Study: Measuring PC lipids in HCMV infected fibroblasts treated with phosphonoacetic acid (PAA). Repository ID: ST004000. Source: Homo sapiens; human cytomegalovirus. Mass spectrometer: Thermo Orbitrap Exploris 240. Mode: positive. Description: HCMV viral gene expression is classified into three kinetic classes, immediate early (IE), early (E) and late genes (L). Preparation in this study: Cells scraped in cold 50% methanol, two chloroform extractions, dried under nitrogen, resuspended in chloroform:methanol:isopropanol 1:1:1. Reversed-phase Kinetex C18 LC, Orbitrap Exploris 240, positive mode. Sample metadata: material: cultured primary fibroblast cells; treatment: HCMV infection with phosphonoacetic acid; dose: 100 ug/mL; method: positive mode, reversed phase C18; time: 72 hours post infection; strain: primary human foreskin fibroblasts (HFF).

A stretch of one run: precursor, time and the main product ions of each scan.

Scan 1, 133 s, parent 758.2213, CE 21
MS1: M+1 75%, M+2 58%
149.0450 : 9.5, 202.0666 : 3.8, 221.0842 : 6.2, 225.0422 : 2.3, 239.0948 : 6.8, 281.0511 : 13.7, 299.0615 : 24.0, 341.0158 : 4.1, 355.0694 : 8.5, 359.0284 : 14.7, 415.0363 : 12.0, 429.0869 : 10.1, 503.1072 : 7.6, 758.2210 : 100.0

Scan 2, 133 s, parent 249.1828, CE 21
61.9206 : 4.1, 64.9194 : 3.3, 64.9863 : 3.9, 80.9479 : 9.6, 121.9241 : 3.7, 140.8684 : 3.8, 249.1836 : 100.0

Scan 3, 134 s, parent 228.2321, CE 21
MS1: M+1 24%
74.9065 : 4.3, 141.0796 : 4.9, 178.1097 : 4.6, 193.1585 : 5.5, 198.0288 : 4.4, 203.0856 : 28.4, 216.0403 : 15.6, 217.0386 : 5.7, 228.2321 : 100.0

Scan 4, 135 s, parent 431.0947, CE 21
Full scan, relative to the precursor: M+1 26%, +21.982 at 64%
98.9841 : 21.0, 141.1390 : 7.5, 179.8568 : 7.6, 208.9524 : 6.9, 237.1449 : 7.4, 274.0989 : 22.0, 351.8733 : 7.4, 431.0940 : 100.0

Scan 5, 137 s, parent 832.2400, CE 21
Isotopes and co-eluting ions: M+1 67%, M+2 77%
112.8959 : 6.9, 149.0449 : 6.3, 190.0050 : 5.0, 221.0848 : 11.5, 239.0952 : 6.0, 281.0513 : 7.5, 299.0621 : 19.2, 355.0699 : 53.6, 359.0285 : 8.4, 409.1068 : 5.1, 415.0354 : 7.4, 429.0883 : 10.0, 503.1053 : 5.1, 832.2406 : 100.0

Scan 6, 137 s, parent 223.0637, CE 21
52.9686 : 4.3, 62.0106 : 3.9, 77.0998 : 4.0, 103.9481 : 3.9, 149.0238 : 7.1, 164.9203 : 6.0, 182.9703 : 3.7, 203.0858 : 22.0, 207.0326 : 5.6, 223.0634 : 100.0

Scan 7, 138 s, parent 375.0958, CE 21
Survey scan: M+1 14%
117.0065 : 4.3, 276.9863 : 23.5, 291.0019 : 100.0, 309.0131 : 4.8, 375.0957 : 49.1

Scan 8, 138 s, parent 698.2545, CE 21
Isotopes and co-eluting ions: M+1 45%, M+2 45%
100.9178 : 14.8, 112.8955 : 16.0, 115.8462 : 13.1, 149.0450 : 16.0, 221.0848 : 34.3, 225.0430 : 20.7, 239.0952 : 29.5, 295.1031 : 37.7, 369.1212 : 26.9, 422.9006 : 11.8, 693.1906 : 14.0, 698.2543 : 100.0

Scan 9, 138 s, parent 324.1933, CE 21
96.9219 : 100.0, 102.1415 : 48.3, 112.8955 : 47.0, 209.0914 : 47.0, 212.9936 : 45.9, 256.9094 : 51.2

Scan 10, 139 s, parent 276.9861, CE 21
57.0700 : 43.1, 58.9899 : 18.2, 68.9614 : 19.8, 113.0270 : 19.2, 117.9733 : 18.0, 149.0234 : 68.9, 203.0707 : 19.8, 221.1168 : 31.6, 234.1850 : 24.1, 235.1692 : 51.1, 262.9696 : 33.7, 276.9862 : 100.0

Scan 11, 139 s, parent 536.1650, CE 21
64.9037 : 28.1, 91.8678 : 27.0, 94.9426 : 33.6, 133.1739 : 30.0, 205.1783 : 27.4, 245.1929 : 30.4, 281.0511 : 49.7, 299.0619 : 55.8, 394.0750 : 30.4, 467.7688 : 29.5, 519.1379 : 36.6, 536.1663 : 100.0

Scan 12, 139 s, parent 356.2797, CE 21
98.9692 : 12.0, 142.0339 : 12.3, 145.0589 : 12.7, 179.8830 : 15.1, 187.8025 : 11.2, 243.3039 : 11.4, 263.0650 : 12.9, 279.0032 : 15.6, 284.3287 : 14.0, 309.3620 : 14.2, 338.8999 : 13.2, 356.2797 : 100.0

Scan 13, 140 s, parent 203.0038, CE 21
52.9643 : 6.5, 66.0808 : 7.5, 98.0636 : 7.0, 158.1296 : 6.2, 161.0956 : 15.2, 172.9931 : 11.9, 184.1697 : 13.7, 184.9932 : 9.6, 185.1729 : 6.7, 188.9884 : 11.9, 203.0040 : 100.0

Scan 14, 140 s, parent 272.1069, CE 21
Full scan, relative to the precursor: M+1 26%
126.9971 : 4.7, 154.9482 : 5.7, 229.1597 : 5.4, 272.1069 : 100.0

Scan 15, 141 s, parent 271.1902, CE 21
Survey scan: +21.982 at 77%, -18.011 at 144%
58.9757 : 22.0, 96.9216 : 28.1, 167.1068 : 62.8, 217.8669 : 23.2, 253.1957 : 30.6, 271.1887 : 100.0

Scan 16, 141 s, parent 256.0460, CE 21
80.9478 : 9.8, 194.0094 : 53.8, 256.0458 : 100.0

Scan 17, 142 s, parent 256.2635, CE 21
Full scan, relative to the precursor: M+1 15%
80.9478 : 0.8, 194.0092 : 3.6, 203.0859 : 2.4, 256.2633 : 100.0

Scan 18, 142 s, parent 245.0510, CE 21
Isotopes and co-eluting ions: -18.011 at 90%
183.0141 : 8.0, 201.0247 : 26.8, 203.0855 : 42.7, 213.0244 : 12.5, 227.0416 : 9.7, 231.0351 : 100.0, 245.0510 : 30.2

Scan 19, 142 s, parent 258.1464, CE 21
53.9117 : 78.9, 75.9894 : 82.1, 80.9478 : 100.0, 85.9333 : 72.9

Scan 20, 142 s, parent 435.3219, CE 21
51.9648 : 95.3, 73.8990 : 100.0, 84.0866 : 92.8, 111.8484 : 93.3, 125.0688 : 91.8, 138.0964 : 89.9, 149.1523 : 93.8

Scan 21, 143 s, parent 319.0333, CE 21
71.8760 : 13.0, 89.0199 : 11.0, 275.0072 : 33.8, 305.0176 : 100.0, 319.0333 : 71.1

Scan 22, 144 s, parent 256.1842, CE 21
80.9477 : 3.0, 88.0756 : 2.3, 194.0092 : 13.9, 256.1841 : 100.0

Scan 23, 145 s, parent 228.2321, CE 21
140.9185 : 4.8, 150.9991 : 4.9, 179.2220 : 5.9, 228.2321 : 100.0

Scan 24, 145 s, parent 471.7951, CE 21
104.8919 : 87.2, 124.9900 : 88.5, 129.9852 : 100.0, 183.8868 : 99.9, 217.1654 : 88.4, 303.2671 : 92.0, 365.7677 : 83.3, 463.3838 : 78.2

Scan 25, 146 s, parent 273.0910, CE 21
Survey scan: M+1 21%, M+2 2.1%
203.0854 : 2.1, 273.0908 : 100.0

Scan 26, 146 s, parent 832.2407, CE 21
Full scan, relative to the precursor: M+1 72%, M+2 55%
203.0852 : 25.8, 221.0848 : 10.5, 225.0430 : 5.6, 239.0953 : 7.4, 281.0519 : 9.8, 285.0114 : 4.4, 299.0620 : 17.5, 341.0192 : 5.1, 355.0696 : 36.0, 359.0281 : 7.6, 415.0359 : 9.1, 429.0892 : 7.1, 503.1056 : 5.8, 832.2401 : 100.0

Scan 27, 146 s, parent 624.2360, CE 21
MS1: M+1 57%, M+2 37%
111.1528 : 30.8, 128.0159 : 28.7, 221.0841 : 70.0, 251.2628 : 36.4, 295.1037 : 77.2, 402.1500 : 28.7, 403.8147 : 30.0, 583.0056 : 33.0, 585.2330 : 31.0, 624.2359 : 100.0

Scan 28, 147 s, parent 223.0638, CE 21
62.0831 : 4.5, 99.0444 : 4.8, 145.0648 : 5.4, 147.9118 : 5.0, 149.0237 : 9.1, 164.9209 : 5.6, 207.0324 : 8.1, 213.0555 : 4.6, 223.0636 : 100.0

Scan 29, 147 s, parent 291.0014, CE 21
56.9055 : 14.1, 56.9468 : 17.2, 80.9479 : 23.1, 91.1085 : 16.9, 135.0929 : 13.1, 192.0969 : 15.9, 194.8684 : 14.1, 260.9914 : 25.4, 276.9866 : 43.6, 291.0023 : 100.0

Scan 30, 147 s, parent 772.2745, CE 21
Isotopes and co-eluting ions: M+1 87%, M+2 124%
215.1585 : 50.3, 219.2394 : 46.7, 239.0960 : 59.6, 258.7258 : 42.9, 295.1035 : 61.9, 364.7784 : 40.2, 566.1774 : 52.8, 579.5244 : 53.8, 772.2776 : 100.0
